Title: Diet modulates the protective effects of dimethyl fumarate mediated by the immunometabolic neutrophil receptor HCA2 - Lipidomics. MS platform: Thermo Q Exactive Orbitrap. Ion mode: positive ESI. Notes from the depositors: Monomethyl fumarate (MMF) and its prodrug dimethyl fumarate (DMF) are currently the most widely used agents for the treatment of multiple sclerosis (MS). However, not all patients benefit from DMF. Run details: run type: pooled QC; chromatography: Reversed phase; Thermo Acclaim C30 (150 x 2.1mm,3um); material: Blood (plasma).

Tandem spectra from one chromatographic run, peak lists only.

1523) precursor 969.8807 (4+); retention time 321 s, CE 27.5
309.2795 : 100, 310.2829 : 20, 1621.3041 : 7, 1818.6505 : 6, 371.2294 : 6, 1550.2898 : 6, 309.3144 : 6, 1313.2158 : 5, 990.9817 : 5, 327.2037 : 5

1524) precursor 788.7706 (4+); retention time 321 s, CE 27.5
309.2800 : 100, 2956.8384 : 17, 310.2833 : 16, 1500.8682 : 16, 2330.9399 : 15, 964.0116 : 12, 692.8523 : 12, 752.5798 : 11, 283.2638 : 11, 433.5855 : 10

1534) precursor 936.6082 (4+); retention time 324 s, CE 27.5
309.2797 : 100, 310.2829 : 22, 2827.0393 : 8, 3455.4634 : 8, 3225.6001 : 8, 1313.5499 : 6, 309.3146 : 6, 307.2640 : 5, 516.4714 : 5, 463.0618 : 5

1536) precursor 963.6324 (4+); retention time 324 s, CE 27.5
309.2794 : 100, 283.2645 : 23, 3442.3201 : 19, 598.8787 : 17, 618.7226 : 15, 725.5345 : 14, 689.6627 : 14, 330.7150 : 12, 281.2502 : 11

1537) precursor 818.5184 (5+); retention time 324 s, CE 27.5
309.2794 : 100, 310.2845 : 20, 508.0627 : 14, 1813.5123 : 12, 424.6100 : 10, 283.2628 : 9, 311.3686 : 9, 448.7904 : 8, 409.5572 : 8

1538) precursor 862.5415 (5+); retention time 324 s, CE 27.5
309.2796 : 100, 310.2832 : 23, 1741.3342 : 16, 2534.2234 : 16, 2333.1631 : 13, 1157.4667 : 12, 1950.5271 : 12, 660.3924 : 11, 667.3187 : 11, 782.3756 : 10

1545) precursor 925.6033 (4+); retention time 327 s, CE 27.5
309.2801 : 100, 310.2818 : 26, 337.2732 : 9, 2170.5640 : 9, 1516.5640 : 8, 2736.7278 : 8, 1973.3325 : 7, 1021.2061 : 7, 283.2613 : 7, 1116.3857 : 7

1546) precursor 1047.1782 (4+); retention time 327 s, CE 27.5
309.2799 : 100, 310.2851 : 15, 4042.0520 : 11, 307.2643 : 10, 1474.0624 : 8, 527.0627 : 8, 893.6523 : 8, 780.8391 : 7, 512.1957 : 7

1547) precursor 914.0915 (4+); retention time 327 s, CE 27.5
309.2797 : 100, 310.2835 : 18, 307.2627 : 9, 1764.4380 : 7, 283.1760 : 7, 551.8380 : 6, 327.2025 : 5, 508.1894 : 5, 335.0052 : 5

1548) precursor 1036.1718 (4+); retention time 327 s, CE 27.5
309.2795 : 100, 310.2831 : 23, 415.2581 : 11, 1064.2203 : 11, 2907.4893 : 11, 861.1470 : 9

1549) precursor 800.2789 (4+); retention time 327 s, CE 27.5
309.2798 : 100, 310.2835 : 16, 307.2638 : 13, 1533.5665 : 8, 991.5093 : 7, 564.2808 : 7, 782.5856 : 6, 283.2646 : 6, 360.4342 : 6, 245.5966 : 5

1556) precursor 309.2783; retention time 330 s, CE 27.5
91.9488 : 100, 91.9550 : 63, 309.2793 : 36, 263.3296 : 32, 54.0012 : 30, 50.9265 : 24

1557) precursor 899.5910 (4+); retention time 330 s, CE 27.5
309.2800 : 100, 310.2839 : 18, 2014.3430 : 9, 2191.9561 : 7, 730.3286 : 7, 267.6962 : 5

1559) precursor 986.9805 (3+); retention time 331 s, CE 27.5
309.2801 : 100, 310.2821 : 18, 1625.6481 : 14, 307.2643 : 14, 1579.5707 : 14, 2643.9775 : 13, 1444.6176 : 12, 623.3322 : 12, 1012.6664 : 12, 591.6007 : 11

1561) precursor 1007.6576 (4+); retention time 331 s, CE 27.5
309.2780 : 100, 283.2636 : 33, 1022.2457 : 28, 1698.9934 : 26, 1490.0806 : 24, 1699.5211 : 23, 310.2847 : 23, 1283.9225 : 22, 796.2357 : 21, 332.7401 : 18

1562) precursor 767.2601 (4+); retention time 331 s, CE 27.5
309.2798 : 100, 1169.2704 : 15, 496.0743 : 12, 310.2821 : 12, 407.7165 : 10, 217.5687 : 8

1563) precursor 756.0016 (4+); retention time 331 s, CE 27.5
309.2804 : 100, 2762.4756 : 22, 2674.8416 : 20, 1665.0220 : 19, 628.8226 : 18, 1237.8542 : 17, 508.1262 : 16, 310.2834 : 16, 384.8433 : 13

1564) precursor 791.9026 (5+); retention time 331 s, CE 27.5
309.2783 : 100, 3596.0383 : 33, 1909.6489 : 30, 2143.3203 : 28, 283.2630 : 26, 1105.8441 : 23, 642.1342 : 23, 733.8361 : 22, 285.8834 : 18, 463.5675 : 18

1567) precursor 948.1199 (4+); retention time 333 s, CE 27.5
309.2798 : 100, 310.2839 : 23, 309.3156 : 7, 415.2551 : 5, 283.1753 : 5, 625.7469 : 4, 636.6468 : 4, 512.8185 : 4, 327.2023 : 4, 565.0140 : 4

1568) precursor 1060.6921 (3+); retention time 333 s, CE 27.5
309.2798 : 100, 2625.9448 : 27, 2009.0573 : 25, 1837.5809 : 24, 307.2648 : 22, 1688.2786 : 21, 423.0915 : 15, 309.3424 : 14

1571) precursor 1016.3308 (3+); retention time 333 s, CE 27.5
309.2789 : 100, 307.2638 : 31, 508.0560 : 25, 1684.8425 : 23, 1592.1183 : 22, 310.2811 : 17, 634.2457 : 16, 222.8517 : 10

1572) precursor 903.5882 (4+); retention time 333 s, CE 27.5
309.2799 : 100, 310.2827 : 22, 3009.7058 : 9, 3377.5151 : 9, 3424.9868 : 8, 2031.9987 : 7, 1196.1060 : 7, 1103.1299 : 7, 984.3534 : 6, 327.2018 : 6

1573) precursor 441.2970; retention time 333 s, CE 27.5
441.2982 : 100, 91.9496 : 43, 374.9220 : 10, 223.2074 : 9

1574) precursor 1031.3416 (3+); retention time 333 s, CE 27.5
309.2794 : 100, 307.2637 : 25, 310.2830 : 18, 715.9269 : 16, 1325.9546 : 16, 1463.2242 : 15, 794.8525 : 14, 859.8036 : 14, 575.2422 : 13, 426.4410 : 12

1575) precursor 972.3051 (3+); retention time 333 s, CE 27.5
309.2790 : 100, 307.2643 : 29, 310.2841 : 19, 607.2836 : 13, 1574.5292 : 13, 501.6646 : 10, 310.9711 : 10, 238.0318 : 9, 244.8378 : 8, 228.7197 : 7

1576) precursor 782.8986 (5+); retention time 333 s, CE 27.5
309.2802 : 100, 283.2644 : 37, 1950.0857 : 25, 1648.6042 : 21, 415.9938 : 17, 284.6177 : 16, 468.1915 : 15

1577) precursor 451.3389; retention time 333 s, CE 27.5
451.3399 : 100, 91.9500 : 23, 69.9410 : 10, 333.7044 : 10, 131.8307 : 10, 128.0912 : 10, 136.8633 : 9, 180.8204 : 9, 124.1654 : 9, 57.9616 : 8

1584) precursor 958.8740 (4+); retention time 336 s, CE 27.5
309.2797 : 100, 310.2819 : 21, 283.1774 : 6, 2908.9526 : 5, 327.2026 : 4, 415.2556 : 4, 1519.8715 : 4, 307.2650 : 4, 371.2304 : 3, 292.6322 : 3

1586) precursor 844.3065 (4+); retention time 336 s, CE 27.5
309.2798 : 100, 310.2830 : 13, 2274.2988 : 8, 2822.5435 : 6, 1095.6687 : 5, 371.2280 : 5, 550.1307 : 4, 749.1167 : 4, 283.2638 : 4, 435.8666 : 4

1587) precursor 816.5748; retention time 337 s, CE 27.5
184.0740 : 100, 91.9519 : 18, 89.0600 : 16, 309.2811 : 10, 133.0866 : 10, 73.0286 : 4, 325.7138 : 4, 91.9248 : 4, 784.4322 : 3, 104.0513 : 3

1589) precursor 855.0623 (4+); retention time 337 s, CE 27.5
309.2798 : 100, 310.2831 : 10, 959.6124 : 8, 307.2649 : 8, 1140.3593 : 7, 921.2359 : 7, 889.1306 : 7, 508.0350 : 6, 356.0055 : 6, 240.7197 : 4

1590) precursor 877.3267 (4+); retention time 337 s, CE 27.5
309.2795 : 100, 310.2834 : 14, 2841.6724 : 8, 2702.7219 : 8, 2451.2126 : 7, 2415.4485 : 7, 415.2523 : 6, 283.1758 : 5

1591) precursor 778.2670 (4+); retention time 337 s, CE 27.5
309.2796 : 100, 355.0708 : 16, 310.2843 : 14, 819.1598 : 10, 508.1077 : 10, 307.2628 : 9, 469.1378 : 9, 283.2631 : 7

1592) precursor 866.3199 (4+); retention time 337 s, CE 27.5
309.2793 : 100, 310.2822 : 14, 2342.0547 : 9, 2138.9900 : 7, 443.2664 : 5, 543.3766 : 5

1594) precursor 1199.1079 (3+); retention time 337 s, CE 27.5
309.2812 : 100, 2217.8540 : 33, 1660.0496 : 31, 1276.8866 : 26, 695.0527 : 26, 310.2828 : 23, 520.6619 : 23, 409.1163 : 22, 344.8104 : 21, 493.1943 : 21

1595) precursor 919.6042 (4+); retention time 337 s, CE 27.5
309.2805 : 100, 283.2626 : 27, 310.2815 : 24, 1938.7744 : 17, 937.7355 : 15, 662.4592 : 12, 522.5049 : 12, 284.2691 : 12, 508.0989 : 11, 283.0772 : 8

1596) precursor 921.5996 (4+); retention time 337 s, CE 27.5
309.2796 : 100, 310.2830 : 21, 3391.9534 : 11, 862.1157 : 10, 834.0708 : 8, 706.0984 : 8, 396.6923 : 7

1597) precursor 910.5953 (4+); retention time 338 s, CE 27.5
309.2796 : 100, 310.2839 : 21, 3380.9167 : 12, 703.8710 : 9, 1252.5376 : 9, 2374.2180 : 9, 1115.7864 : 8, 902.6130 : 8, 634.6559 : 7, 532.2993 : 7

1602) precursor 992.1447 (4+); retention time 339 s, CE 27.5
309.2798 : 100, 310.2826 : 23, 2153.5164 : 8, 3756.5930 : 8, 3370.1687 : 7, 459.2790 : 6, 641.1512 : 6, 483.9690 : 6, 508.1126 : 5, 327.2024 : 5

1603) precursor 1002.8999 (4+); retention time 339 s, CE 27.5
309.2795 : 100, 310.2820 : 34, 307.2650 : 8, 3790.3938 : 7, 371.2281 : 6, 283.1743 : 6, 415.2577 : 5, 327.2036 : 4, 334.6028 : 4, 310.3065 : 3

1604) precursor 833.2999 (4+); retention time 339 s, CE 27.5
309.2794 : 100, 310.2830 : 18, 1310.4492 : 6, 2665.0364 : 6, 307.2657 : 5, 1985.2903 : 5, 508.1364 : 5, 478.2145 : 4, 358.3717 : 4, 495.7890 : 4

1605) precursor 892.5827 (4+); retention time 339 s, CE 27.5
309.2796 : 100, 310.2831 : 20, 3404.3535 : 11, 1598.6785 : 11, 1020.3644 : 11, 745.6512 : 10, 1086.5675 : 9, 283.2646 : 9, 286.2894 : 6

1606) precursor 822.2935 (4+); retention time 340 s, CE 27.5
309.2795 : 100, 310.2844 : 16, 639.4965 : 8, 2492.7183 : 6, 1044.9868 : 5, 2090.9629 : 5, 763.4858 : 5, 759.6962 : 4, 804.5672 : 4, 422.9309 : 4

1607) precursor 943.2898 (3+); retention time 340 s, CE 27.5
309.2796 : 100, 310.2838 : 14, 307.2627 : 12, 816.3668 : 8, 1459.6027 : 8, 1829.5714 : 7, 1800.6401 : 7, 353.8253 : 6, 617.8011 : 5, 253.3055 : 5

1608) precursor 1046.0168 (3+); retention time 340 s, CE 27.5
309.2805 : 100, 508.0347 : 19, 307.2641 : 18, 1270.8494 : 16, 1465.3392 : 14, 847.0576 : 14, 310.2829 : 12, 349.7431 : 12, 353.6692 : 10, 337.4796 : 10

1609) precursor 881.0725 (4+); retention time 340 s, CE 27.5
309.2794 : 100, 310.2842 : 18, 2185.0200 : 17, 1372.6293 : 13, 787.8017 : 12, 1123.9286 : 11

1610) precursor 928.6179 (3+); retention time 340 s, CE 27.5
309.2796 : 100, 307.2634 : 21, 310.2835 : 13, 2097.9272 : 10, 968.9604 : 10, 1462.3275 : 9, 469.9540 : 8, 287.1470 : 8, 239.6983 : 8, 353.4875 : 7

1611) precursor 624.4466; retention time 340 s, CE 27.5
91.9499 : 100, 165.0919 : 27, 507.8411 : 25, 507.9142 : 23, 196.9563 : 22, 206.8894 : 19, 76.0242 : 18, 54.9421 : 17, 84.8965 : 17

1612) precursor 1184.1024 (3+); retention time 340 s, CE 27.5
309.2796 : 100, 3478.4502 : 38, 340.0197 : 33, 1523.4784 : 32, 1154.1611 : 32, 998.8095 : 32, 962.4122 : 31, 1219.2740 : 30, 616.0363 : 27, 247.6092 : 20

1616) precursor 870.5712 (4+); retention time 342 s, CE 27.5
309.2792 : 100, 310.2818 : 16, 3059.5537 : 12, 1369.7909 : 9, 283.2645 : 8, 413.0975 : 7

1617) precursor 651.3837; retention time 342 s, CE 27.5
184.0739 : 100, 651.3856 : 71, 185.0778 : 19, 91.9495 : 13, 223.0209 : 8, 116.9926 : 5, 567.8545 : 5, 105.0915 : 5, 447.5122 : 5, 394.2768 : 4

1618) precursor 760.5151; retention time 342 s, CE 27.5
148.0043 : 100, 184.0740 : 17, 502.2620 : 17, 89.0602 : 6, 395.2581 : 5, 91.9492 : 5, 484.2486 : 4, 309.2808 : 4, 520.2725 : 3, 721.4153 : 3

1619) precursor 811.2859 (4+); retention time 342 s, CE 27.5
309.2793 : 100, 310.2825 : 18, 307.2650 : 8, 2207.0117 : 5, 1160.5000 : 5, 1943.8318 : 5, 779.2437 : 4, 551.3096 : 4, 539.1950 : 4, 311.2919 : 4

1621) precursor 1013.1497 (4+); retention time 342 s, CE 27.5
309.2793 : 100, 1596.3848 : 26, 508.0117 : 24, 2828.5027 : 23, 1646.9880 : 22, 1159.7047 : 21, 349.4753 : 19, 507.9455 : 19, 310.2850 : 19, 505.8509 : 17

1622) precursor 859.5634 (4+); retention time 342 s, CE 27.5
309.2795 : 100, 310.2842 : 20, 283.2650 : 14, 961.5760 : 11, 325.7825 : 11, 765.3438 : 11

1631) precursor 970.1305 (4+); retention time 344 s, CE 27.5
309.2797 : 100, 310.2828 : 21, 371.2263 : 9, 308.9731 : 8, 649.7790 : 7, 683.4052 : 6, 786.8794 : 6, 327.2040 : 6, 352.1165 : 6, 567.8238 : 6

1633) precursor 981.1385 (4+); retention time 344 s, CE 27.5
309.2797 : 100, 310.2839 : 19, 1106.6592 : 8, 1132.3414 : 7, 2847.4460 : 7, 2438.9395 : 7, 1910.1993 : 7, 991.2821 : 6, 385.5448 : 6, 949.4540 : 6

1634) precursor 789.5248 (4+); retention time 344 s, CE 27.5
309.2796 : 100, 310.2845 : 24, 283.2651 : 8, 1686.3406 : 6, 737.1249 : 5, 1796.1547 : 5, 620.3149 : 4, 684.9852 : 4, 749.0971 : 4, 683.9581 : 4

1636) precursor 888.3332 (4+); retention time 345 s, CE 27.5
309.2793 : 100, 310.2837 : 18, 309.3095 : 7, 896.9584 : 7, 1123.2141 : 7, 307.8392 : 6, 367.2607 : 5, 328.1892 : 5

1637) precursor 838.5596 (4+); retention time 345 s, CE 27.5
309.2791 : 100, 655.4945 : 83, 779.4816 : 58, 838.5680 : 36, 283.2646 : 33, 1664.9485 : 19, 3109.5544 : 18, 857.1793 : 17, 697.5645 : 14, 310.2840 : 13

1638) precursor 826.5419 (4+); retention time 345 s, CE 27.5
309.2796 : 100, 283.2638 : 28, 310.2847 : 19, 810.5222 : 17, 802.9513 : 16, 2089.4753 : 15, 1606.4904 : 15, 509.4992 : 14, 555.1198 : 12, 307.1297 : 9

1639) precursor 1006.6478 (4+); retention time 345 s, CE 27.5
309.2803 : 100, 3718.6865 : 65, 2208.1016 : 58

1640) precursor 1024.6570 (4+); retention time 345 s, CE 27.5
309.2798 : 100, 310.2829 : 39, 1568.4520 : 31, 805.4606 : 25, 1745.5513 : 24, 436.3783 : 22, 466.9930 : 18, 483.7120 : 18

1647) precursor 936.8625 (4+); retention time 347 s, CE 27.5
309.2800 : 100, 310.2830 : 20, 783.5074 : 15, 1673.9681 : 8, 3610.2800 : 7, 309.3150 : 7, 327.2000 : 7, 2385.9829 : 6, 958.1368 : 5, 283.1768 : 5

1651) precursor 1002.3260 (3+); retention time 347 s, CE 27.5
309.2798 : 100, 310.2830 : 19, 307.2629 : 8, 1514.5289 : 7, 309.3152 : 7, 478.2307 : 5, 506.8033 : 5, 558.7238 : 4, 308.2669 : 4, 409.2825 : 4

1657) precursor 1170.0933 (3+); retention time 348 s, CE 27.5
309.2795 : 100, 310.2819 : 25, 1600.9016 : 23, 1011.3180 : 18, 695.2779 : 18, 687.5039 : 18, 716.4830 : 18, 557.2086 : 16, 337.0440 : 14, 323.4091 : 14

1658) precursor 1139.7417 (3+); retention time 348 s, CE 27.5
309.2797 : 100, 2941.7988 : 34, 659.9205 : 30, 276.7169 : 23, 385.2689 : 22, 276.3072 : 22, 273.5945 : 22

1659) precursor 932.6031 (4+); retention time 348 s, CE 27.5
782.5006 : 100, 309.2794 : 76, 310.2844 : 16, 3266.7603 : 15, 782.6234 : 11, 1251.2679 : 11, 967.6036 : 11, 1495.9373 : 10, 879.5786 : 10, 421.5019 : 10

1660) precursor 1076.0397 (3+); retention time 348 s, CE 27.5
309.2799 : 100, 462.2688 : 26, 480.2839 : 25, 310.2835 : 16, 949.8448 : 15, 291.1239 : 12, 295.8699 : 12, 571.1158 : 12, 293.6591 : 12, 283.1760 : 9

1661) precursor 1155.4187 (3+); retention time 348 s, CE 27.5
309.2792 : 100, 1464.4250 : 29, 1596.5432 : 28, 2319.3176 : 27, 1843.1749 : 26, 2727.2827 : 24, 1988.3199 : 23, 567.2382 : 20, 337.5490 : 19, 506.1179 : 17

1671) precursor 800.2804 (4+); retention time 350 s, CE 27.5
309.2793 : 100, 310.2838 : 12, 782.5630 : 9, 2443.5742 : 7, 1720.0618 : 6, 1019.3227 : 6, 283.1722 : 6, 994.9289 : 6, 531.4623 : 5, 465.3051 : 4

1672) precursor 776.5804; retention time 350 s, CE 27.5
184.0740 : 100, 89.0601 : 4, 91.9529 : 4, 86.0968 : 3, 91.9480 : 3, 223.2640 : 2, 332.7128 : 2, 256.9890 : 2, 186.0778 : 2, 192.9800 : 2

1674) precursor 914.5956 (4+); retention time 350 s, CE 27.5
309.2796 : 100, 310.2830 : 25, 307.2635 : 7, 1832.4495 : 6, 311.2899 : 5, 334.5872 : 5, 422.0286 : 5, 273.0815 : 4

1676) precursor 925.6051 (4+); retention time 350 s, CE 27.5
309.2798 : 100, 337.2759 : 23, 310.2845 : 19, 782.5048 : 15, 327.2036 : 10, 560.9445 : 8, 1172.9449 : 8, 293.0242 : 7, 679.9255 : 7, 274.6263 : 6

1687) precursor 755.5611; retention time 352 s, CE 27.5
89.0600 : 100, 309.2783 : 60, 91.9501 : 42, 188.0094 : 34, 324.9921 : 33, 307.8443 : 32, 220.9662 : 32, 141.9410 : 26

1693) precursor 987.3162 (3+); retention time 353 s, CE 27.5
309.2792 : 100, 310.2825 : 15, 783.5052 : 13, 307.2634 : 9, 779.0450 : 7, 594.3832 : 7, 221.1376 : 6

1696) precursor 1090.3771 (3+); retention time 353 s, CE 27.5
309.2796 : 100, 2879.7195 : 17, 2732.5168 : 17, 310.2839 : 16, 1085.8860 : 14, 433.5791 : 13, 509.3819 : 13, 738.3998 : 13, 355.5508 : 10, 474.7177 : 10

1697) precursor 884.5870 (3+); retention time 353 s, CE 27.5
309.2801 : 100, 1570.4312 : 15, 310.2817 : 13, 1549.8228 : 11, 1122.5713 : 10, 307.2656 : 9, 341.6928 : 8, 231.9412 : 8, 196.3882 : 7, 219.9482 : 7

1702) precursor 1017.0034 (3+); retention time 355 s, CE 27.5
309.2793 : 100, 310.2828 : 14, 2253.6035 : 7, 510.8791 : 6, 613.9163 : 6, 355.9111 : 5, 323.2644 : 5, 262.6700 : 4, 240.9386 : 4, 224.9012 : 4

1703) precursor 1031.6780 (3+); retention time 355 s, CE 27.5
309.2789 : 100, 310.2830 : 18, 2320.7715 : 8, 1403.3274 : 7, 1226.6981 : 6, 843.0515 : 6, 541.6950 : 6, 507.2877 : 5, 386.1169 : 5, 306.3591 : 4

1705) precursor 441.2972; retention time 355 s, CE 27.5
441.2987 : 100, 91.9505 : 58, 208.9494 : 13, 184.1883 : 12, 107.1039 : 11, 78.0594 : 11

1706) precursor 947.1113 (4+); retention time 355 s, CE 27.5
309.2794 : 100, 1805.5370 : 19, 507.8284 : 16, 839.2542 : 16, 1340.9535 : 15, 283.2638 : 15, 310.2816 : 14

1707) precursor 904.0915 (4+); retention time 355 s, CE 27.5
309.2800 : 100, 310.2824 : 20, 2597.8018 : 13, 1721.5404 : 12, 283.2637 : 9, 355.3484 : 7, 350.1505 : 7, 273.3587 : 6

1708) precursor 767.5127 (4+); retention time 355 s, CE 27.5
309.2795 : 100, 310.2840 : 17, 699.4932 : 8, 1609.1224 : 7, 283.2612 : 7, 470.7368 : 6, 672.7357 : 6, 438.9706 : 5, 489.6433 : 5, 249.3659 : 4

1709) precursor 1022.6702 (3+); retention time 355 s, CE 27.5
309.2792 : 100, 283.2643 : 36, 2414.5032 : 33, 507.7474 : 32, 446.1182 : 23, 359.4026 : 18, 264.7866 : 15, 241.3044 : 13

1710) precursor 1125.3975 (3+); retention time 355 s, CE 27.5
309.2794 : 100, 3037.0085 : 22, 2682.9922 : 20, 636.2811 : 20, 592.2441 : 17, 273.3263 : 14

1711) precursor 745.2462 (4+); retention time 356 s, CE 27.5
309.2797 : 100, 1534.8314 : 23, 507.7758 : 23, 1055.7017 : 21, 310.2846 : 17, 505.0630 : 17, 673.3104 : 16, 296.1828 : 15, 346.5624 : 14, 361.4940 : 13

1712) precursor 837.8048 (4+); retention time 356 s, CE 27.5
309.2798 : 100, 283.2653 : 23, 2770.8008 : 22, 548.4556 : 13, 378.3615 : 12, 240.6636 : 12, 237.5555 : 11, 260.6459 : 11

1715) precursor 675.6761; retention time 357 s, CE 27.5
184.0739 : 100, 91.9494 : 18, 185.0779 : 14, 338.3439 : 14, 91.9547 : 7, 560.4554 : 6, 93.1152 : 6, 111.1175 : 5

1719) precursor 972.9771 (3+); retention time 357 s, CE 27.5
309.2797 : 100, 310.2830 : 17, 307.2628 : 8, 327.2032 : 7, 2542.2786 : 6, 1558.2587 : 6, 2295.1545 : 5, 1567.5771 : 5, 239.1481 : 4, 283.2630 : 3

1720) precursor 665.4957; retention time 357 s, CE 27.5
665.4978 : 100, 91.9507 : 30, 409.2523 : 9, 140.8743 : 7, 51.0173 : 6

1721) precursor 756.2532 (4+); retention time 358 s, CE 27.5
309.2798 : 100, 310.2828 : 12, 1076.5516 : 10, 555.1364 : 8, 424.2122 : 7, 356.2383 : 7

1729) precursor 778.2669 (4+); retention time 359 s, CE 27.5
309.2795 : 100, 310.2840 : 14, 507.6106 : 9, 773.0602 : 6, 595.3352 : 6, 866.5297 : 6, 669.5184 : 5, 611.4811 : 5, 265.2545 : 5, 689.8333 : 5

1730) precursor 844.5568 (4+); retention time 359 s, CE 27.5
309.2798 : 100, 310.2833 : 19, 661.4860 : 17, 785.4765 : 11, 2557.4219 : 6, 626.9040 : 5, 601.3271 : 4, 482.7150 : 4, 261.5038 : 4, 272.1793 : 4

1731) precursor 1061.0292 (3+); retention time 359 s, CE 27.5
309.2799 : 100, 310.2846 : 10, 507.8433 : 10, 547.0485 : 9, 822.4880 : 8, 771.0072 : 8, 517.1990 : 8, 371.2289 : 8, 377.4596 : 8, 1133.5620 : 7

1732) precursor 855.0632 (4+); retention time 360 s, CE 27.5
309.2798 : 100, 310.2824 : 22, 415.2588 : 5, 2079.7434 : 5, 500.3564 : 4, 353.3082 : 4, 265.2505 : 4, 442.1376 : 4, 266.5491 : 3

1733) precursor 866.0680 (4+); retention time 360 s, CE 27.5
309.2796 : 100, 310.2833 : 25, 2231.7292 : 8, 507.9141 : 8, 1934.0154 : 7, 1884.8102 : 7, 979.4240 : 7, 977.0712 : 7, 672.0712 : 6, 306.9172 : 6

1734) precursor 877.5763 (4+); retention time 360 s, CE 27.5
309.2797 : 100, 310.2843 : 20, 3328.1904 : 10, 3279.2073 : 9, 2625.1584 : 9, 1631.0717 : 9, 872.0497 : 8, 1484.5270 : 8, 1078.6921 : 8, 408.5974 : 7

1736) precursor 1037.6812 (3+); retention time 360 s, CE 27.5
309.2801 : 100, 283.2640 : 66, 945.9819 : 33, 310.2824 : 29, 515.1487 : 24, 323.9127 : 23, 356.0840 : 23, 242.8085 : 22, 332.5339 : 21, 333.8262 : 21

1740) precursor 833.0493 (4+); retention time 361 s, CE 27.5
309.2794 : 100, 310.2833 : 25, 2781.9724 : 7, 2035.8193 : 6, 547.6812 : 5, 428.4521 : 4, 283.2663 : 4, 321.2285 : 4, 442.7289 : 4
